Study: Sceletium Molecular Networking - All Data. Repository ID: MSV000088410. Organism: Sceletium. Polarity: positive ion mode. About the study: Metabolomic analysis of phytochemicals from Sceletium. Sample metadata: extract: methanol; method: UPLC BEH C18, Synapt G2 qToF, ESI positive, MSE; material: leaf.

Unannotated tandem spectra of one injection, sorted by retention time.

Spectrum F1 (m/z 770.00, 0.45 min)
add_peak(74.0143, 15)
add_peak(109.0264, 23)
add_peak(132.0892, 16)
add_peak(138.9864, 20)
add_peak(148.0605, 100)
add_peak(171.0429, 19)
add_peak(210.0626, 37)
add_peak(211.0609, 20)
add_peak(238.0949, 19)
add_peak(241.0360, 43)
add_peak(245.0688, 22)
add_peak(249.0802, 21)
add_peak(259.1396, 17)
add_peak(261.0826, 17)
add_peak(269.0701, 15)
add_peak(273.0840, 18)
add_peak(282.0738, 29)
add_peak(285.0751, 17)
add_peak(286.0436, 16)
add_peak(289.0810, 15)
add_peak(323.0924, 16)
add_peak(327.0652, 15)
add_peak(331.1073, 21)
add_peak(423.1639, 21)
add_peak(482.1215, 16)
add_peak(490.1561, 16)
add_peak(498.0121, 19)
add_peak(538.1693, 16)

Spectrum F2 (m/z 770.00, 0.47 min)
add_peak(85.0209, 26)
add_peak(110.0607, 15)
add_peak(114.0917, 12)
add_peak(122.0315, 17)
add_peak(130.0498, 17)
add_peak(136.0706, 19)
add_peak(148.0621, 100)
add_peak(155.0710, 15)
add_peak(177.0610, 11)
add_peak(187.1163, 12)
add_peak(189.1474, 14)
add_peak(196.0650, 11)
add_peak(220.0786, 12)
add_peak(232.0848, 12)
add_peak(235.0113, 13)
add_peak(243.1302, 17)
add_peak(245.0861, 12)
add_peak(263.0948, 12)
add_peak(272.0864, 12)
add_peak(331.1207, 12)
add_peak(361.0461, 13)
add_peak(425.1303, 12)
add_peak(436.1213, 12)
add_peak(614.1861, 14)
add_peak(634.6602, 13)
add_peak(681.1573, 14)
add_peak(683.0405, 14)
add_peak(699.1818, 12)

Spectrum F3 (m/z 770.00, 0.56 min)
add_peak(85.0297, 30)
add_peak(130.0547, 17)
add_peak(149.0555, 22)
add_peak(166.0798, 19)
add_peak(168.0810, 28)
add_peak(169.0730, 19)
add_peak(172.0667, 19)
add_peak(203.0713, 26)
add_peak(237.0903, 22)
add_peak(245.0455, 70)
add_peak(246.0448, 32)
add_peak(249.1423, 18)
add_peak(275.1776, 21)
add_peak(289.0749, 100)
add_peak(303.1558, 17)
add_peak(315.1581, 20)
add_peak(339.1573, 23)
add_peak(379.1551, 21)
add_peak(418.1214, 20)
add_peak(419.1395, 22)
add_peak(459.1690, 24)
add_peak(464.1917, 23)
add_peak(491.1341, 18)
add_peak(514.1014, 20)
add_peak(574.2216, 28)
add_peak(676.2299, 18)
add_peak(685.3246, 18)
add_peak(717.1133, 26)

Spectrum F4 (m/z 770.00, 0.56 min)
add_peak(130.0497, 46)
add_peak(136.0752, 31)
add_peak(146.0618, 25)
add_peak(147.0789, 40)
add_peak(153.0911, 28)
add_peak(159.0789, 48)
add_peak(168.0732, 38)
add_peak(176.1045, 32)
add_peak(177.0618, 39)
add_peak(203.0871, 20)
add_peak(247.0504, 24)
add_peak(261.0794, 21)
add_peak(287.1024, 29)
add_peak(289.0700, 100)
add_peak(291.1334, 19)
add_peak(300.0965, 23)
add_peak(317.0650, 47)
add_peak(317.1361, 33)
add_peak(355.1905, 19)
add_peak(430.1686, 19)
add_peak(456.1910, 34)
add_peak(493.1024, 24)
add_peak(511.1692, 19)
add_peak(523.1509, 19)
add_peak(529.2429, 27)
add_peak(550.1996, 19)
add_peak(589.5283, 25)
add_peak(749.2348, 19)

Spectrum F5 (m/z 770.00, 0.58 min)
add_peak(98.0177, 22)
add_peak(104.0687, 20)
add_peak(120.0824, 100)
add_peak(121.0834, 22)
add_peak(147.0773, 26)
add_peak(166.0906, 24)
add_peak(176.1076, 56)
add_peak(191.1292, 24)
add_peak(218.0947, 23)
add_peak(243.0711, 29)
add_peak(259.0526, 27)
add_peak(273.0870, 29)
add_peak(279.0823, 23)
add_peak(280.0983, 23)
add_peak(285.1305, 22)
add_peak(289.0540, 28)
add_peak(289.0798, 29)
add_peak(290.0855, 27)
add_peak(321.0738, 22)
add_peak(324.1467, 24)
add_peak(353.0853, 27)
add_peak(365.1750, 21)
add_peak(381.1450, 21)
add_peak(429.1378, 23)
add_peak(564.5047, 25)
add_peak(578.1486, 22)
add_peak(630.2806, 27)
add_peak(759.2495, 22)

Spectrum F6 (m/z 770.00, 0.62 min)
add_peak(117.0735, 13)
add_peak(120.0811, 13)
add_peak(130.0883, 12)
add_peak(158.0847, 10)
add_peak(166.0914, 25)
add_peak(181.0937, 12)
add_peak(191.0688, 12)
add_peak(195.0886, 27)
add_peak(196.0918, 10)
add_peak(200.1014, 14)
add_peak(204.0901, 14)
add_peak(212.0874, 11)
add_peak(212.1114, 100)
add_peak(213.1113, 24)
add_peak(229.1542, 10)
add_peak(233.0436, 17)
add_peak(248.1322, 13)
add_peak(285.0714, 10)
add_peak(289.0728, 19)
add_peak(303.1600, 11)
add_peak(360.1676, 15)
add_peak(362.1739, 10)
add_peak(392.1801, 13)
add_peak(398.1355, 10)
add_peak(406.1862, 12)
add_peak(578.1486, 11)
add_peak(603.2411, 16)
add_peak(639.2334, 10)

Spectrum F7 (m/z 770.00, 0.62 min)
add_peak(110.0333, 15)
add_peak(116.0713, 56)
add_peak(120.0796, 34)
add_peak(133.0724, 21)
add_peak(133.1088, 14)
add_peak(138.0531, 39)
add_peak(166.0862, 13)
add_peak(180.0925, 15)
add_peak(191.0825, 21)
add_peak(193.0820, 36)
add_peak(198.0961, 46)
add_peak(212.1172, 100)
add_peak(213.1204, 38)
add_peak(217.0733, 14)
add_peak(227.1737, 15)
add_peak(228.1078, 21)
add_peak(250.0483, 21)
add_peak(258.1272, 14)
add_peak(299.1441, 16)
add_peak(354.1506, 20)
add_peak(367.1342, 20)
add_peak(406.2116, 14)
add_peak(432.9884, 21)
add_peak(445.1522, 16)
add_peak(487.1560, 13)
add_peak(526.2486, 15)
add_peak(551.6958, 22)
add_peak(738.2939, 32)

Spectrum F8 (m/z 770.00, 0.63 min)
add_peak(84.0819, 7)
add_peak(118.0648, 9)
add_peak(133.0691, 17)
add_peak(148.0584, 8)
add_peak(156.0785, 11)
add_peak(157.0873, 11)
add_peak(166.0832, 7)
add_peak(177.0738, 10)
add_peak(184.0611, 8)
add_peak(193.0821, 20)
add_peak(204.0953, 9)
add_peak(205.0844, 10)
add_peak(212.1145, 100)
add_peak(218.0496, 7)
add_peak(224.1063, 8)
add_peak(233.0455, 9)
add_peak(244.0891, 7)
add_peak(300.0988, 14)
add_peak(376.0978, 9)
add_peak(392.1763, 7)
add_peak(407.1842, 7)
add_peak(431.1696, 8)
add_peak(459.1422, 8)
add_peak(495.2161, 9)
add_peak(539.1523, 7)
add_peak(559.2178, 7)
add_peak(653.7137, 10)
add_peak(737.2462, 9)

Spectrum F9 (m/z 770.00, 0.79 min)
add_peak(121.0976, 11)
add_peak(144.0851, 35)
add_peak(146.0623, 17)
add_peak(154.0595, 15)
add_peak(155.0693, 14)
add_peak(188.0698, 100)
add_peak(212.1012, 13)
add_peak(215.0811, 11)
add_peak(217.0390, 25)
add_peak(218.1011, 14)
add_peak(239.1281, 12)
add_peak(262.0780, 15)
add_peak(271.0574, 12)
add_peak(291.0898, 11)
add_peak(309.0465, 14)
add_peak(321.1017, 20)
add_peak(322.1176, 14)
add_peak(327.1501, 18)
add_peak(333.1758, 12)
add_peak(373.1333, 14)
add_peak(388.2400, 17)
add_peak(455.1512, 20)
add_peak(534.1085, 14)
add_peak(548.2467, 12)
add_peak(577.1360, 24)
add_peak(616.2784, 13)
add_peak(622.2352, 12)
add_peak(703.6859, 18)

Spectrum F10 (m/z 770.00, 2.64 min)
add_peak(160.9025, 18)
add_peak(176.8797, 100)
add_peak(264.0801, 10)
add_peak(294.2251, 10)
add_peak(298.8120, 7)
add_peak(362.8722, 11)
add_peak(410.1395, 12)
add_peak(473.2067, 8)
add_peak(495.4492, 24)
add_peak(509.4576, 7)
add_peak(522.4589, 14)
add_peak(575.5121, 14)
add_peak(601.2158, 8)
add_peak(638.9897, 15)
add_peak(654.0337, 8)
add_peak(655.1066, 11)
add_peak(663.2655, 11)
add_peak(675.6637, 10)
add_peak(696.5795, 11)
add_peak(698.5722, 9)
add_peak(727.3758, 26)
add_peak(740.4637, 6)
add_peak(740.7073, 10)

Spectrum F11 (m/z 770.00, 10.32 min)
add_peak(109.1011, 17)
add_peak(123.1147, 16)
add_peak(131.0893, 14)
add_peak(133.1014, 29)
add_peak(135.1166, 22)
add_peak(145.1005, 23)
add_peak(149.1325, 16)
add_peak(159.1175, 22)
add_peak(161.1325, 19)
add_peak(185.1315, 19)
add_peak(187.1484, 13)
add_peak(197.1205, 13)
add_peak(201.1645, 17)
add_peak(203.1814, 15)
add_peak(227.1265, 16)
add_peak(283.2657, 13)
add_peak(313.2726, 14)
add_peak(316.2820, 14)
add_peak(495.4154, 13)
add_peak(575.4957, 13)
add_peak(613.4744, 20)
add_peak(625.2697, 15)
add_peak(654.6027, 16)
add_peak(664.6266, 38)
add_peak(665.6364, 31)
add_peak(682.5722, 16)
add_peak(682.6380, 100)
add_peak(683.6350, 42)

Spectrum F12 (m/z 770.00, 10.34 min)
add_peak(81.0701, 19)
add_peak(93.0704, 18)
add_peak(105.0700, 21)
add_peak(107.0851, 18)
add_peak(109.1016, 27)
add_peak(119.0860, 32)
add_peak(133.0987, 23)
add_peak(145.1025, 19)
add_peak(147.1166, 30)
add_peak(149.0239, 16)
add_peak(149.1323, 20)
add_peak(159.1194, 25)
add_peak(161.1303, 18)
add_peak(163.1488, 18)
add_peak(187.1492, 15)
add_peak(189.0936, 20)
add_peak(283.2597, 17)
add_peak(313.2746, 32)
add_peak(551.5077, 22)
add_peak(564.2867, 30)
add_peak(565.2905, 18)
add_peak(607.2545, 22)
add_peak(625.2604, 19)
add_peak(633.4682, 16)
add_peak(664.6240, 21)
add_peak(665.6322, 17)
add_peak(682.6374, 100)
add_peak(683.6315, 33)
